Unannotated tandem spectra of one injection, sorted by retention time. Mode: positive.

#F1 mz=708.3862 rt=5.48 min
Main peaks, >25%: m/z 301.1533 180.1006 406.2320 343.1646 468.2464 418.2334 344.1697 302.1553 466.2296
Other peaks, <25%: m/z 708.3917 469.2497 136.0752 166.0859 157.1317 467.2343 185.1291 303.1693 407.2357 419.2334 215.1362 199.1782 430.3261 118.0843 706.3893 404.2140 181.1049 583.3056 416.2251

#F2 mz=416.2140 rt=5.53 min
Main peaks, >25%: m/z 290.1001
Other peaks, <25%: m/z 291.1053 294.1351 180.1005 124.0744 166.0851 292.1051 343.1620 181.1065 301.1512 162.0921 332.1486 194.0998 138.0893 134.1009 254.1179 297.1247 235.1315 95.0862 178.0890 242.1639 256.1324 206.1144 120.0792 224.1119 157.1060 260.1164 156.0732

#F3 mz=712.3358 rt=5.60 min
Main peaks, >25%: m/z 301.1530 180.1011 422.1733 166.0853
Other peaks, <25%: m/z 410.1712 302.1576 303.1690 343.1619 344.1691 423.1736 289.1497 468.2518 466.2302 215.1426 467.2342 136.0773 411.1732 587.2481 181.1029 129.1006 345.1726 293.1855 124.0718 259.1596 167.0857 465.2233 274.1444 299.1373

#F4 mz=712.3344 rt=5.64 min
Main peaks, >25%: m/z 301.1536 180.1008 166.0855
Other peaks, <25%: m/z 410.1747 422.1746 302.1560 303.1693 343.1662 344.1721 181.1050 289.1535 423.1766 466.2336 468.2505 274.1436 411.1765 229.1568 587.2485 304.1736 299.1354 469.2513 467.2242 124.0748 299.1055 425.1771 422.2640 204.0963 164.0708

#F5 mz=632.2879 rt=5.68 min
Main peaks, >25%: m/z 332.1400 180.1013 301.1528
Other peaks, <25%: m/z 314.1287 333.1425 387.1885 303.1685 181.1038 343.1654 315.1293 302.1552 334.1445 120.0805 122.0580 464.2125 465.2275 510.2641 299.1368 138.0886

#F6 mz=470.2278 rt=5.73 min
Main peaks, >25%: m/z 345.1436
Other peaks, <25%: m/z 346.1459 180.1014 166.0857 179.1170 343.1611 181.1025 299.1397 347.1459 317.1456 124.0804

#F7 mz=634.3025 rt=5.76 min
Main peaks, >25%: m/z 332.1396 180.1013 314.1293 303.1690
Other peaks, <25%: m/z 333.1421 181.1039 304.1711 301.1550 124.0746 315.1291 334.1458 343.1628 387.1923

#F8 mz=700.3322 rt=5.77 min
Main peaks, >25%: m/z 454.1948 700.3354 437.1691 578.2679 577.2659 455.2027 180.1015 301.1532 505.2497 576.2664 277.1198 303.1712
Other peaks, <25%: m/z 438.1726 579.2665 452.1942 388.1382 697.3924 192.1015 129.1027 343.1646 589.2962 230.1566 229.1243 204.0861 412.1877 195.1098 201.1236 279.1052

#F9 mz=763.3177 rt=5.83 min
Main peaks, >25%: m/z 463.2058 639.2371 587.2878 462.1996 763.3174 638.2333 180.1032 464.2134 343.1651 301.1552 299.1364 588.2795 129.1051 589.2950 303.1662
Other peaks, <25%: m/z 344.1701 641.2437 419.2196 445.1980 642.2499 204.0870 577.2199 761.4556 159.0942 640.2480 761.3057 300.2022 512.2021

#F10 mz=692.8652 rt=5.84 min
Main peaks, >25%: m/z 173.1278 201.1230 180.1005 314.2071 301.1540 343.1626 166.0849 174.1312 637.3229 465.2234 299.1382 215.1351 295.1635 159.0883
Other peaks, <25%: m/z 329.1924 451.2639 221.1254 120.0813 110.0700 259.1423 221.0585 522.3036 202.1219 204.0875 439.1957 111.0885 187.1407 197.1273

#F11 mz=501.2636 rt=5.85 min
Main peaks, >25%: m/z 162.1113 378.0984 166.0869 180.1015
Other peaks, <25%: m/z 343.1619 344.1704 486.3352 124.0763 485.3324 299.1372 484.2986 167.0898 229.1521 377.1553 297.1221 278.1505 302.1552 172.0751 217.1600 350.1391 376.1358 120.0784 315.1707 144.0773 211.1391 287.1365 345.1634 229.1200

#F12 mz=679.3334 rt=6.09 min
Main peaks, >25%: m/z 192.1016 301.1534 343.1643
Other peaks, <25%: m/z 274.1434 317.1852 166.0859 264.0883 299.1375 429.1657 180.0997 389.1703 266.1028 357.1776 193.1057 554.2493 220.0956 302.1580 492.2446 265.0893 367.1678 552.2313 303.1660 207.1133 136.0754 430.1741 218.0787 344.1689 325.1588

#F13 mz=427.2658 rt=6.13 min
Main peaks, >25%: m/z 427.2663
Other peaks, <25%: m/z 166.0848 180.0999 181.1019 301.1497 355.2604 287.1318 257.1150 162.1114 299.1377 197.1389 343.1648 141.0964 235.1197 344.1684 297.1242 136.0781 267.1057 353.1141 207.0867 235.1407 215.1782 105.0727 243.1749 319.2487 401.1701 164.1101 200.0898

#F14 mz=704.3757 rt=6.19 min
Main peaks, >25%: m/z 343.1652 591.3162
Other peaks, <25%: m/z 592.3190 344.1671 589.3003 467.2399 465.2254 466.2331 590.3061 593.3226 345.1695 180.1014 299.1378 468.2428 464.2138 289.1227

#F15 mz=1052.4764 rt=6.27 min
Main peaks, >25%: m/z 587.2866 588.2881 463.2090
Other peaks, <25%: m/z 462.2015 464.2159 589.2928 465.2173

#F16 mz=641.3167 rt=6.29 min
Main peaks, >25%: m/z 180.1013 308.1122 206.0794 331.1152 398.2061 303.1707 208.0965 166.0873 301.1553
Other peaks, <25%: m/z 280.1174 204.0870 343.1646 181.1022 274.1277 515.1976 124.0767 231.1094 396.1862 333.1438 293.1454 399.2096 516.2314 393.1630 303.1260 613.2610 456.2105 480.2090 295.1447

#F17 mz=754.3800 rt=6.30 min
Main peaks, >25%: m/z 343.1642 508.2436 466.2326 464.2177 754.3812
Other peaks, <25%: m/z 631.3129 344.1674 507.2325 467.2366 180.0986 509.2491 632.3126 465.2215 454.2281 302.1550 330.1557 301.1519 468.2410 268.1337 342.1526 365.1460 303.1684 469.2522 299.1402 463.2061 629.2936 333.1853 461.2064

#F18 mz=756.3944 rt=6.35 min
Main peaks, >25%: m/z 343.1645 508.2419 466.2302 464.2176 509.2440 507.2330 344.1676 756.3964 754.3803 465.2184 631.3070
Other peaks, <25%: m/z 467.2341 632.3194 629.2972 301.1540 180.1028 303.1702 583.2491 630.2953 510.2431 633.3120 302.1556 268.1307 452.2056 124.0778 342.1547 511.2487 454.2316

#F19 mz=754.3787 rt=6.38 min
Main peaks, >25%: m/z 343.1636 464.2176 301.1554 508.2454 754.3746 268.1325 466.2300 180.1029 166.0849 465.2183 507.2352
Other peaks, <25%: m/z 631.3071 344.1696 509.2449 303.1686 752.3600 629.2974 568.2768 591.3156 467.2407 632.3141 288.1530 589.3027 611.2761 468.2475 452.2097 287.1375 583.2553

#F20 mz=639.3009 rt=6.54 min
Main peaks, >25%: m/z 301.1548 180.1014 429.1663 430.1657 303.1671 223.1081 206.0819 431.1791 639.3008 299.1364 162.0928 181.0997
Other peaks, <25%: m/z 138.0541 516.2352 462.2048 329.1518 304.1746 330.1488 334.1248 637.2830 432.1804 343.1656 413.1793 302.1548 433.1899 514.2175 288.1487 289.1502

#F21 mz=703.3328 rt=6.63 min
Main peaks, >25%: m/z 578.2491 455.1796 454.1715 453.1661 579.2523 703.3344
Other peaks, <25%: m/z 576.2336 381.1447 456.1829 343.1640 701.3176 580.2557 577.2354 591.3170 411.1539 290.1035 589.3042 382.1465 180.1009 464.2143 458.2075 437.1693 457.1861 438.1737 465.2237 413.1659 299.1412 344.1672

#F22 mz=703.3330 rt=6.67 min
Main peaks, >25%: m/z 578.2485 453.1639 455.1789 454.1709 343.1645 579.2495 576.2322 703.3331
Other peaks, <25%: m/z 381.1422 464.2123 580.2567 344.1689 591.3145 456.1860 701.3171 577.2360 290.1010 467.2358 589.2992 465.2252 299.1398 301.1538 459.2040 415.1871 411.1546 466.2294 441.1613 295.1285

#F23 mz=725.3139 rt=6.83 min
Main peaks, >25%: m/z 365.1467 611.2823 613.2948 180.1006 294.1352 366.1538 323.1359
Other peaks, <25%: m/z 166.0847 343.1631 490.2324 466.2292 133.0847 394.2151 316.1765 299.1431 303.1655 314.1465 313.0849 491.2308 435.1454 614.2994 244.1240 301.1544 321.1545 249.1969 146.0933 610.2639 189.0854

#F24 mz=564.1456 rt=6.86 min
Main peaks, >25%: m/z 564.1440 505.1297 180.1029 414.3033 506.1336
Other peaks, <25%: m/z 144.0979 119.0839 411.1936 166.0835 396.2896 133.0874 201.1579 561.3479 294.2164 255.2025 412.2870 128.0652 303.1314 339.2650 157.0999 203.0967 404.2034 529.3280 254.1573 295.2402 134.0428 477.2088 507.1308

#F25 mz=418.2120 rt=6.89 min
Main peaks, >25%: m/z 295.1441
Other peaks, <25%: m/z 166.0857 130.0648 296.1467 180.1014

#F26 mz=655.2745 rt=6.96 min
Main peaks, >25%: m/z 655.2750
Other peaks, <25%: m/z 204.0852 165.0905 344.1723 299.1371 239.1106 359.2141 166.0862 202.0824 311.1356 180.1011 303.1693 202.0873 271.1382 343.1655 323.1349 245.1096 161.1348 240.1065 324.1369 124.0815 238.1089 511.5559 283.1094 301.1539 200.1487 139.0777 467.1778

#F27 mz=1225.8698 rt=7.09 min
Main peaks, >25%: m/z 373.2746 355.2636
Other peaks, <25%: m/z 374.2769 817.5828 356.2659 818.5858 391.2838 799.5711 375.2790 800.5743

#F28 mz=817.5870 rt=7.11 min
Main peaks, >25%: m/z 355.2659 373.2754 356.2668 374.2769
Other peaks, <25%: m/z 337.2523 357.2693 245.1526 375.2796 391.2833 319.2412 355.8809

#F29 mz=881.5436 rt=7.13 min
Main peaks, >25%: m/z 355.2629 373.2730 357.2773 356.2656
Other peaks, <25%: m/z 374.2758 358.2806 337.2529 339.2669 391.2824 375.2832

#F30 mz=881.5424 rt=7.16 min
Main peaks, >25%: m/z 355.2625 373.2730 357.2774 356.2646
Other peaks, <25%: m/z 374.2756 358.2803 337.2510 391.2848 339.2681 375.2834

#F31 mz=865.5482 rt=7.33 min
Main peaks, >25%: m/z 357.2784 358.2815
Other peaks, <25%: m/z 339.2674 359.2839 355.2610 321.2565 373.2719 340.2711

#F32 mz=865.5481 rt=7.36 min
Main peaks, >25%: m/z 357.2778
Other peaks, <25%: m/z 358.2812 339.2663 375.2891 355.2631 359.2856 373.2741

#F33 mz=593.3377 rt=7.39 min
Main peaks, >25%: m/z 180.1041 303.1724 343.1662 181.1054
Other peaks, <25%: m/z 344.1726 304.1740 468.2498 124.0760 469.2520 164.0706 345.1753

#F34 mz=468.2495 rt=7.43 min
Main peaks, >25%: m/z 343.1638 344.1689 164.0708 180.1029 451.3277 159.1173 309.2590
Other peaks, <25%: m/z 173.0934 165.0768 145.1010 345.1745 133.1044 173.1370 181.1263 185.1294 219.1420 355.2637 289.2141 213.2123 430.3302 297.2144 257.1430 135.1179 286.1563 301.1505 445.7546 468.2551 187.1515

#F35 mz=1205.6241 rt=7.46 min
Main peaks, >25%: m/z 613.2993 615.3133 614.3022
Other peaks, <25%: m/z 313.1524 616.3174 325.1512 311.1370 611.2828 323.1360 612.2845 314.1547 490.2304 202.0824 617.3196

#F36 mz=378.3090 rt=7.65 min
Main peaks, >25%: m/z 305.2940 378.3102 358.2768 187.1505
Other peaks, <25%: m/z 332.3082 299.1371 180.1075 135.1129 346.0971 334.3155 251.1657 285.1207 287.1978 306.3009 159.1102 211.1489 203.1871 149.1304 317.3027 262.2622 138.1254 333.2971 186.0584 318.2939 160.1175 261.1864 355.1863 189.1649

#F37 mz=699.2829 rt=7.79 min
Main peaks, >25%: m/z 699.2831 562.2570
Other peaks, <25%: m/z 563.2616 137.0271 564.2660 413.2653 565.2659 503.2416 355.2596 303.1720 205.1883 424.3048 306.2085 180.0995 137.0576 269.1191 333.1874 358.2814 351.1568 126.0994 510.3246 204.8439 135.1127 360.2047 465.2146 329.1692 422.2437 124.0767

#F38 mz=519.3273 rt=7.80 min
Main peaks, >25%: m/z 519.3265 517.3123 262.2520 355.2599 431.2395 189.0878 132.1024 429.2377 263.2576 109.1009 223.1440 448.2401 463.2867 501.3203 133.0680 173.1332 413.2350
Other peaks, <25%: m/z 229.1592 162.1092 147.1179 184.0060 365.3222 133.1003 135.1180 449.2529 121.0958 128.0705 147.0792

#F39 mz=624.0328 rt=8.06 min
Main peaks, >25%: m/z 622.0291
Other peaks, <25%: m/z 540.0045 477.9879 558.0159 455.9889 393.9701 475.9920 413.9761 624.0323

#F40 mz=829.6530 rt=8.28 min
Main peaks, >25%: m/z 357.2780 383.3300 401.3404
Other peaks, <25%: m/z 299.2563 384.3327 358.2829 365.3184 161.1352 203.1769 415.2820 275.1942 163.1451 187.1491 303.1664 402.3419 215.1408 519.3253 215.1784 201.1616 416.2829 175.1468 339.2644 189.1612 127.1108 255.2098 149.1298 159.1144 419.3530

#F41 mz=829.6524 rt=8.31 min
Main peaks, >25%: m/z 357.2786 401.3405 383.3295 402.3441 384.3322 299.2587
Other peaks, <25%: m/z 358.2789 365.3180 215.1779 435.2674 419.3520 189.1621 339.2671 257.2270 243.2113 149.1286 255.2082 163.1480 275.2198 420.3530 273.2220 175.1447 203.1770 321.2547 747.0276 213.1618 589.2922 261.1826

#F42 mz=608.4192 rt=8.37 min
Main peaks, >25%: m/z 357.2780 449.2561 431.2449 358.2809
Other peaks, <25%: m/z 432.2509 467.2636 450.2582 359.2851 235.1693 175.1463 412.7716 215.1794 135.1173 339.2665 149.1321 429.2253 201.1640 247.1689 447.2398 161.1347 229.1951 421.2845 321.2576 468.2697 147.1186 261.1831 413.2333 414.2400

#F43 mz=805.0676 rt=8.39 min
Main peaks, >25%: m/z 415.2811 413.2658
Other peaks, <25%: m/z 416.2847 357.2773 433.2906 414.2702 358.2815

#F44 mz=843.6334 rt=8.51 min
Main peaks, >25%: m/z 397.3094 415.3181 398.3128
Other peaks, <25%: m/z 357.2789 416.3241 287.1924 379.3004 449.2860 358.2807 339.2698 303.1746 397.2443 417.3312 145.0977 451.3054 391.3186 473.2832 377.1911 413.3016 195.1344 393.2573 380.2945 213.1570 362.2638 227.1737 241.1893 135.1236 373.2630

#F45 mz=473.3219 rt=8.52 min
Main peaks, >25%: m/z 473.3227
Other peaks, <25%: m/z 471.3590 135.1185 415.2789 471.3123 414.3098 453.3382 109.1021 189.1266 183.1121 165.0888 215.1758 143.0818 175.1468 161.1329 471.1259 167.1068 263.2269 107.0841 295.2504 316.2262 209.1554 403.1772 121.0993 166.0881 324.1721 407.3668 256.1297

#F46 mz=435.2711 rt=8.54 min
Main peaks, >25%: m/z 435.2710 397.3055 333.2399 133.0997 159.1147 147.1152 398.3123 295.1548 135.1163 145.1013
Other peaks, <25%: m/z 215.1747 131.0840 153.0727 94.0638 199.1494 166.0822 203.1406 109.1005 243.1767 255.2122 301.1561 227.1780 93.0697 117.0756 149.1286 321.1508 213.1674 286.1759

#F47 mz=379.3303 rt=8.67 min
Main peaks, >25%: m/z 379.3293
Other peaks, <25%: m/z 126.0204 95.0844 121.1010 377.2650 229.0789 108.0943 133.1231 131.0056 166.1047 145.1015 237.1219 377.2213 135.1189 215.0271 210.1304 284.0969 127.0768 131.0834 349.2769 135.0819 160.9071 177.0522 271.9407 128.0623 133.0038 187.1502 230.0679

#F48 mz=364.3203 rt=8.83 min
Main peaks, >25%: m/z 364.3221 320.2909 303.2673
Other peaks, <25%: m/z 161.1344 133.1024 123.1182 189.1620 204.1788 263.2385 173.1355 237.1097 323.2297 275.1328 148.0822 231.1304 347.1219 123.0843 362.2637 160.1013 266.1155 216.1419 326.1436 104.1080 341.1998 49.0473 109.1003 111.1200 176.1484

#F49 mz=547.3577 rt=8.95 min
Main peaks, >25%: m/z 547.3580 545.3401
Other peaks, <25%: m/z 184.0797 468.2440 305.1053 494.0122 443.3026 531.3452 384.2275 96.0697 133.1016 166.0864 104.9189 249.0979 267.2184 527.3254 289.2090 383.2564 387.2609 390.7344 281.1397 310.1337 399.2237 460.1969 194.0827 339.1140 185.1702 189.1266

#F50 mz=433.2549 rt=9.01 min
Main peaks, >25%: m/z 433.2525 273.2211
Other peaks, <25%: m/z 114.0641 255.2108 161.1316 331.2207 107.0820 150.1333 165.0901 193.1526 119.0869 111.0258 373.2361 105.0676 237.8419 355.2238 95.0881 321.1436 313.3204 234.1076 386.3058 247.2430 156.0781 189.1348 304.2426 390.3102 157.0984 308.1347

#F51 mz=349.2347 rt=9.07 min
Main peaks, >25%: m/z 349.2338
Other peaks, <25%: m/z 185.1321 322.1316 150.1356 328.1602 180.9959 223.0639 219.0875 229.0751 123.1136 297.1009 311.1846 109.0989 130.9941 153.0946 172.0882 137.1324 198.0954 109.1155 147.1219 159.0780 240.0232 275.1228 307.1687 169.0923 252.0731 107.0901 108.0860

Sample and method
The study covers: Homo sapiens, Rattus norvegicus
Instrument: maXis
Preparation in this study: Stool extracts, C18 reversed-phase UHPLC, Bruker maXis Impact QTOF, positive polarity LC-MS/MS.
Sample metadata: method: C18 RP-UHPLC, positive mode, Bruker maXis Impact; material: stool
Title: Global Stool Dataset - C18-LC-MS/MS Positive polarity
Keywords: Stool
